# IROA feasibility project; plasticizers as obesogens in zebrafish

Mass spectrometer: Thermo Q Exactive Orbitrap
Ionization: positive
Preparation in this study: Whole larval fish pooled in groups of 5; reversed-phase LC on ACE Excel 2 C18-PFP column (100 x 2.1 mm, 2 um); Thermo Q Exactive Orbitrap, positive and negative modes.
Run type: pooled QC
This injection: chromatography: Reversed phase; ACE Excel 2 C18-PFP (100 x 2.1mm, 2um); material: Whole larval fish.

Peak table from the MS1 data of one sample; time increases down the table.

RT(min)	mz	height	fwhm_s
0.21	101.059	1.0e5	20
0.21	187.126	5.6e4	36
0.21	114.971	5.4e4	33
0.22	88.039	1.2e5	22
0.22	99.080	3.5e4	19
0.22	115.075	1.1e5	22
0.23	104.034	4.3e4	31
0.23	113.060	4.8e4	30
0.24	102.055	9.1e4	34
0.24	177.135	3.5e4	29
0.24	119.081	1.6e5	25
0.24	100.039	1.2e5	29
0.26	129.091	4.9e4	27
0.26	107.049	3.5e4	29
0.26	204.966	3.4e4	27
0.26	177.980	5.7e4	24
0.27	148.039	7.5e4	32
0.27	99.044	4.2e4	29
0.28	127.967	6.3e4	26
0.28	118.050	4.9e4	30
0.28	129.963	4.2e4	25
0.29	160.973	4.2e4	25
0.30	79.520	6.6e4	19
0.31	120.077	7.8e4	29
0.31	157.993	3.6e4	23
0.48	156.042	3.2e5	33
0.48	193.988	1.0e5	33
0.48	140.982	6.1e4	28
0.52	130.017	4.0e4	19
0.53	167.977	7.8e4	30
0.53	123.044	4.8e4	28
0.53	83.022	2.6e5	26
0.56	98.984	2.5e5	34
0.56	198.001	2.3e5	2
0.56	124.019	5.2e4	2
0.56	161.050	1.8e5	3
0.56	152.997	1.6e5	2
0.56	174.984	1.6e5	2
0.56	138.034	1.6e5	2
0.56	172.018	1.5e5	3
0.56	144.023	1.2e5	2
0.56	166.029	1.0e5	2
0.56	184.969	9.5e4	3
0.56	106.008	9.3e4	3
0.56	207.985	8.8e4	3
0.56	134.003	8.6e4	3
0.56	171.034	8.6e4	2
0.56	201.992	8.1e4	2
0.56	119.039	5.5e4	2
0.56	149.013	5.5e4	2
0.56	222.960	5.4e4	2
0.56	247.943	4.6e4	3
0.56	162.034	4.5e4	2
0.56	121.072	4.4e4	29
0.56	173.997	4.3e4	2
0.56	225.996	4.1e4	2
0.57	199.029	1.1e5	2
0.57	116.976	8.5e4	2
0.57	88.981	6.7e4	3
0.57	147.035	4.9e4	2
0.57	121.007	3.8e4	2
0.57	134.986	2.6e5	3
0.57	246.052	3.2e4	2
0.58	208.955	1.1e5	2
0.58	186.019	6.2e4	3
0.58	179.990	5.3e4	3
0.58	88.965	1.7e5	1
0.58	103.526	5.9e4	3
0.58	85.963	4.7e4	1
0.58	274.047	4.6e4	2
0.58	249.981	3.3e4	2
0.58	147.030	3.2e4	2
0.58	232.928	3.1e5	2
0.58	142.989	3.0e5	2
0.58	177.957	2.3e5	3
0.58	88.521	1.8e5	3
0.58	130.993	1.7e5	2
0.58	231.970	1.4e5	2
0.58	151.994	1.3e5	3
0.58	100.932	6.2e4	3
0.58	113.499	5.1e4	1
0.58	204.027	5.0e4	3
0.58	192.939	4.5e4	1
0.58	279.923	4.4e4	2
0.58	122.476	4.3e4	1
0.58	257.976	4.3e4	1
0.58	215.981	4.0e4	4
0.58	114.026	3.7e4	3
0.58	256.894	3.5e4	1
0.58	93.021	3.3e4	2
0.59	100.029	2.8e5	3
0.59	82.022	2.7e5	2
0.59	153.033	2.7e5	2
0.59	111.009	2.2e5	2
0.59	255.943	2.2e5	2
0.59	83.037	2.1e5	3
0.59	222.929	2.1e5	2
0.59	169.976	2.0e5	3
0.59	152.035	2.0e5	3
0.59	108.536	1.9e5	3
0.59	90.020	1.7e5	3
0.59	233.966	1.6e5	2
0.59	211.002	1.6e5	3
0.59	156.014	1.1e5	3
0.59	83.517	1.1e5	2
0.59	134.992	1.1e5	2
0.59	140.961	1.1e5	3
0.59	200.912	9.9e4	3
0.59	132.902	9.1e4	2
0.59	132.489	8.7e4	2
0.59	104.030	8.4e4	2
0.59	79.516	8.1e4	3
0.59	123.483	7.9e4	1
0.59	93.024	7.8e4	3
0.59	93.015	7.4e4	3
0.59	171.006	7.1e4	3
0.59	93.513	6.3e4	3
0.59	114.981	6.2e4	3
0.59	279.910	6.0e4	2
0.59	136.008	5.8e4	2
0.59	89.021	5.1e4	2
0.59	219.927	5.0e4	2
0.59	82.019	4.9e4	2
0.59	142.958	4.7e4	3
0.59	133.976	4.5e4	2
0.59	105.531	4.1e4	3
0.59	95.044	4.1e4	1
0.59	230.889	4.0e4	2
0.59	216.950	4.0e4	2
0.59	260.923	4.0e4	1
0.59	274.949	4.0e4	2
0.59	242.934	3.8e4	2
0.59	116.002	3.8e4	2
0.59	344.875	3.7e4	2
0.59	240.940	3.7e4	2
0.59	146.975	3.7e4	1
0.59	70.511	3.5e4	3
0.59	102.491	3.5e4	2
0.59	172.455	3.2e4	3
0.59	129.491	3.1e5	2
0.59	83.536	3.0e5	2
0.59	185.023	3.0e5	3
0.59	91.524	3.0e5	3
0.59	96.971	2.9e5	2
0.59	70.514	2.7e5	2
0.59	102.535	2.7e5	3
0.59	88.966	2.6e5	2
0.59	97.534	2.5e5	3
0.59	105.976	1.8e5	3
0.59	153.907	1.8e5	2
0.59	195.968	1.8e5	4
0.59	93.984	1.8e5	2
0.59	178.901	1.3e5	2
0.59	105.003	1.3e5	2
0.59	96.470	1.2e5	2
0.59	220.928	1.1e5	2
0.59	102.518	1.1e5	3
0.59	91.542	1.1e5	2
0.59	100.529	1.1e5	3
0.59	169.045	1.0e5	2
0.59	94.521	9.7e4	3
0.59	271.916	9.5e4	2
0.59	203.033	9.0e4	3
0.59	86.992	8.9e4	2
0.59	105.492	8.8e4	1
0.59	173.929	8.6e4	3
0.59	98.972	8.5e4	1
0.59	82.014	8.0e4	2
0.59	105.963	7.4e4	3
0.59	88.953	7.0e4	3
0.59	96.526	6.7e4	3
0.59	113.529	6.6e4	1
0.59	131.481	6.4e4	2
0.59	163.045	6.4e4	3
0.59	135.494	6.3e4	2
0.59	126.984	6.3e4	2
0.59	134.997	6.0e4	1
0.59	105.476	6.0e4	3
0.59	71.011	5.6e4	1
0.59	107.960	5.6e4	2
0.59	123.502	5.6e4	2
0.59	89.967	5.5e4	1
0.59	163.449	5.4e4	1
0.59	121.051	5.3e4	1
0.59	176.980	4.5e4	3
0.59	330.870	4.5e4	2
0.59	137.492	4.0e4	3
0.59	111.976	3.9e4	1
0.59	251.977	3.6e4	2
0.59	113.999	3.5e4	1
0.60	144.992	3.1e5	3
0.60	97.028	3.1e5	3
0.60	88.525	2.4e5	3
0.60	169.960	2.3e5	3
0.60	106.475	2.3e5	3
0.60	241.938	2.1e5	3
0.60	146.029	2.1e5	3
0.60	104.008	2.0e5	2
0.60	97.991	1.8e5	3
0.60	221.927	1.7e5	2
